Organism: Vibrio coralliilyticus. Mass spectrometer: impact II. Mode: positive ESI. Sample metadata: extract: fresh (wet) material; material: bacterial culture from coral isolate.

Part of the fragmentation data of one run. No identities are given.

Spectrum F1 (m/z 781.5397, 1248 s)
# m/z|RA
115.086|12
148.003|13
373.283|5
391.295|6
399.299|4
417.310|6
655.537|10
656.539|5
779.522|28
781.539|100

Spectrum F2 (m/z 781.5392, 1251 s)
# m/z|RA
115.086|19
137.068|3
148.003|11
391.293|8
417.307|6
655.537|12
779.520|100
781.537|96

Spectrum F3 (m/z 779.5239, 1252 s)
# m/z|RA
115.086|16
137.068|4
148.003|9
197.081|14
198.083|3
391.293|3
417.307|4
655.538|9
776.546|5
779.520|100

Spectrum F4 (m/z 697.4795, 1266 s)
# m/z|RA
70.065|5
115.086|28
415.292|5
697.479|100

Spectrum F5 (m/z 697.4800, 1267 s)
# m/z|RA
70.064|3
115.086|25
697.481|100

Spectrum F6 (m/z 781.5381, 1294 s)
# m/z|RA
115.085|7
197.082|5
573.354|5
779.522|28
781.536|100

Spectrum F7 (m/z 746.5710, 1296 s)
# m/z|RA
70.066|9
115.086|100
116.089|5
196.097|49
197.080|7
223.075|10
351.302|6
746.571|55

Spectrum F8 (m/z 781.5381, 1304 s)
# m/z|RA
115.087|8
197.083|5
437.231|10
779.520|19
781.537|100

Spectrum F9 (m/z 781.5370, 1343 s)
# m/z|RA
260.174|2
779.554|6
781.536|100

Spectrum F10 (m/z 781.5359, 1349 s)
# m/z|RA
115.086|3
779.553|4
781.537|100

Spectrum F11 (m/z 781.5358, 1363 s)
# m/z|RA
115.086|2
779.527|6
781.537|100

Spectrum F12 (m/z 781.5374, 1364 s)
# m/z|RA
115.087|3
779.523|8
781.536|100

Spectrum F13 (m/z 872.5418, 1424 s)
# m/z|RA
155.010|59
239.237|7
265.252|10
311.257|28
313.274|59
314.279|13
339.290|59
340.293|13
870.527|11
872.542|100

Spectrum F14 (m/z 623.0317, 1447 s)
# m/z|RA
331.952|32
393.970|64
413.977|31
415.972|28
455.987|29
475.993|33
477.989|47
540.007|80
558.017|30
623.031|100

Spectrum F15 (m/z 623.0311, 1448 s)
# m/z|RA
331.953|22
393.971|45
413.977|25
415.973|25
455.990|30
475.994|27
477.989|39
540.006|78
558.018|28
623.033|100

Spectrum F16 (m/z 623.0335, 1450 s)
# m/z|RA
331.954|28
393.971|46
413.976|26
415.971|28
455.988|26
475.993|36
477.989|34
540.005|76
558.020|22
623.031|100

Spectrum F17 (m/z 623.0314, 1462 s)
# m/z|RA
331.953|20
393.970|37
413.977|22
415.972|19
455.987|24
475.993|27
477.989|39
540.007|69
558.018|28
623.032|100

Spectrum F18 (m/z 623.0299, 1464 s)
# m/z|RA
331.955|28
393.971|43
413.975|24
415.974|24
455.988|26
475.995|31
477.991|47
540.006|80
558.016|25
623.031|100

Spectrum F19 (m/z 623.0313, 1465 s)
# m/z|RA
289.944|17
331.954|28
393.970|39
413.977|30
455.987|27
475.994|32
477.988|36
540.007|75
558.015|26
623.031|100

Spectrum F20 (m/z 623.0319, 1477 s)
# m/z|RA
331.953|29
393.970|42
413.977|26
415.972|23
455.986|31
475.995|36
477.991|46
540.006|74
558.017|33
623.031|100

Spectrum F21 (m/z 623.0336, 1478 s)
# m/z|RA
331.953|22
393.970|30
413.978|23
415.972|17
455.986|25
475.993|26
477.990|42
540.006|69
558.017|24
623.032|100

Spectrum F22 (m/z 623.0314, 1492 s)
# m/z|RA
331.954|28
393.971|50
413.978|34
415.972|25
455.986|28
475.993|36
477.989|36
540.007|95
558.018|38
623.033|100

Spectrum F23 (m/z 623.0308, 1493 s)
# m/z|RA
331.954|29
351.960|22
393.970|39
413.977|26
455.988|26
475.993|32
477.989|49
540.006|79
558.017|30
623.031|100

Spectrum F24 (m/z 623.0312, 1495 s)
# m/z|RA
289.943|26
331.954|36
393.971|55
413.976|33
455.987|37
475.993|40
477.991|57
540.006|95
558.017|38
623.032|100

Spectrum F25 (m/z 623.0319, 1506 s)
# m/z|RA
331.956|25
351.961|23
393.971|46
413.976|25
455.989|31
475.995|29
477.988|41
540.007|86
558.020|34
623.031|100

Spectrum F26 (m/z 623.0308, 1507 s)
# m/z|RA
289.941|29
331.953|34
393.972|49
413.979|30
455.990|38
475.995|37
477.990|58
540.009|96
558.016|32
623.032|100

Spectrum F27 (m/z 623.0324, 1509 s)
# m/z|RA
331.954|31
351.961|20
393.970|42
413.977|33
455.986|30
475.993|28
477.989|34
540.005|70
558.015|25
623.030|100

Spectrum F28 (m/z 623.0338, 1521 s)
# m/z|RA
331.953|34
393.969|40
413.980|22
415.970|22
455.988|19
475.995|31
477.990|50
540.006|72
558.017|27
623.030|100

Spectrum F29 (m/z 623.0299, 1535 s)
# m/z|RA
331.953|30
351.960|20
393.968|36
413.977|23
455.990|28
475.994|28
477.991|36
540.006|67
558.016|27
623.030|100

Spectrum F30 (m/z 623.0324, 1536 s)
# m/z|RA
289.944|24
331.953|33
393.970|49
413.976|24
455.988|32
475.994|34
477.988|41
540.004|87
558.016|33
623.031|100

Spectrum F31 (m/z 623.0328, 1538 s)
# m/z|RA
331.954|25
351.959|23
393.970|52
413.977|25
415.970|28
475.994|38
477.990|42
540.006|73
558.013|36
623.032|100
